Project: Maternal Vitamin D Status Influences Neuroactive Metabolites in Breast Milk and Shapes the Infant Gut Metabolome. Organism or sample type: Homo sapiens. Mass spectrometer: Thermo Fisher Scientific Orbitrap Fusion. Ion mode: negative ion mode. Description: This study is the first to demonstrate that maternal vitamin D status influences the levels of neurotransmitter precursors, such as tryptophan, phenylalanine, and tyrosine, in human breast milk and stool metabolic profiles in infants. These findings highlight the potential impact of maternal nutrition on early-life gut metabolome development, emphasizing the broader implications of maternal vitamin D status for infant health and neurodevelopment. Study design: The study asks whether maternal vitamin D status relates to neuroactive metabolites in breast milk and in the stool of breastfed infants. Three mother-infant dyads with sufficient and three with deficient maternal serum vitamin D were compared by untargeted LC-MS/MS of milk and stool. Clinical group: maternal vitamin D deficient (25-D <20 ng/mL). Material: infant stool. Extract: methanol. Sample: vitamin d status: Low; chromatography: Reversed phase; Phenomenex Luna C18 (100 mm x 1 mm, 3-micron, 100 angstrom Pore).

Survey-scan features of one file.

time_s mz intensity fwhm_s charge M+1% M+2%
242 462.0922 3.9e5 24 1 16 5
244 174.0408 1.4e5 11 1 8 -
245 135.0312 1.8e6 13 1 5 -
247 133.0506 2.5e5 3 - - -
248 147.0299 6.9e5 4 - - -
248 215.0231 3.0e5 14 1 6 2
249 116.9285 7.0e5 7 - - -
251 133.0506 2.1e6 4 - - -
251 180.0666 9.9e5 15 - - -
251 116.9285 7.0e5 3 - - -
253 168.9894 4.6e5 22 - - -
255 133.0506 4.3e6 4 1 0 -
259 116.9285 6.0e5 7 - - -
261 232.9757 1.6e5 21 1 6 12
263 133.0506 8.5e6 4 1 6 -
264 267.1086 2.1e5 14 1 11 -
265 134.0538 4.6e5 10 - - -
266 133.0506 8.1e6 5 1 0 -
266 116.9285 5.8e5 4 - - -
266 320.0197 3.6e5 15 - - -
266 332.0202 1.6e5 15 1 7 4
266 168.9894 4.4e5 6 - - -
269 133.0506 7.2e6 3 - - -
271 151.0261 7.2e5 4 - - -
272 191.0197 2.3e5 7 - - -
273 151.0261 1.0e6 2 - - -
273 128.0353 1.6e5 14 - - -
273 285.0840 1.4e5 15 1 11 -
274 133.0506 6.1e6 7 - - -
274 168.9894 4.4e5 5 - - -
275 191.0197 2.5e5 5 - - -
276 116.9285 6.3e5 10 - - -
278 133.0506 3.0e6 5 - - -
278 155.0098 1.9e5 17 - - -
278 151.0261 1.8e6 5 - - -
279 191.0197 2.6e5 3 1 7 -
279 213.0074 1.9e5 18 - - -
279 116.9285 6.7e5 4 - - -
281 133.0506 1.5e6 3 1 6 -
282 151.0262 1.9e6 2 1 6 -
282 191.0197 2.5e5 3 - - -
282 116.9285 7.1e5 8 - - -
283 151.0261 1.9e6 5 1 6 -
283 160.0615 1.4e5 12 - - -
285 116.9285 6.9e5 3 - - -
288 168.9894 4.7e5 26 - - -
288 235.9261 4.2e5 22 1 4 2
288 289.9367 2.7e5 28 - - -
288 191.0197 2.3e5 13 - - -
288 117.0192 2.5e5 3 - - -
290 151.0261 1.4e6 6 - - -
290 116.9285 7.1e5 3 - - -
290 133.0506 4.6e5 7 - - -
292 117.0192 1.9e6 4 1 4 -
293 116.9285 7.3e5 7 - - -
293 188.0564 2.2e5 4 - - -
295 188.0564 2.9e5 2 - - -
295 117.0192 4.2e6 4 - - -
299 117.0192 6.8e6 4 1 4 1
303 118.0225 4.2e5 2 - - -
303 168.9894 4.1e5 8 - - -
305 188.0564 4.5e5 14 - - -
305 117.0192 9.8e6 8 1 5 -
307 117.0192 1.0e7 3 - - -
308 287.9574 1.0e6 32 1 7 2
308 216.9444 2.3e5 43 - - -
308 118.0223 4.9e5 3 - - -
310 117.0193 9.7e6 2 1 5 -
310 188.0564 3.7e5 8 - - -
311 117.0192 1.0e7 3 1 5 -
313 117.0192 9.8e6 4 - - -
315 117.0192 9.5e6 3 - - -
318 117.0193 8.2e6 3 - - -
318 168.9894 4.2e5 12 - - -
319 288.9653 3.0e5 32 - - -
321 117.0192 7.3e6 3 - - -
326 116.9288 6.8e5 3 - - -
326 117.0192 4.7e6 5 - - -
326 189.0405 2.3e5 20 1 7 -
327 116.9286 6.6e5 4 - - -
330 117.0193 2.8e6 3 - - -
331 261.9418 2.7e5 27 1 6 -
334 117.0193 1.6e6 4 - - -
334 116.9285 6.4e5 2 - - -
334 165.0418 2.0e5 9 1 8 -
336 189.0405 1.6e5 5 - - -
336 116.9285 6.8e5 17 - - -
336 147.0298 4.3e5 29 - - -
337 117.0192 1.1e6 6 - - -
339 165.0418 2.1e5 15 - - -
342 117.0193 6.6e5 2 - - -
345 117.0193 5.4e5 2 - - -
349 116.9285 6.6e5 3 - - -
351 117.0193 4.3e5 4 - - -
351 116.9285 6.7e5 4 - - -
353 116.9285 6.6e5 3 - - -
357 117.0192 4.0e5 2 - - -
358 116.9285 6.4e5 2 - - -
359 117.0192 3.9e5 5 - - -
360 116.9285 6.5e5 3 - - -
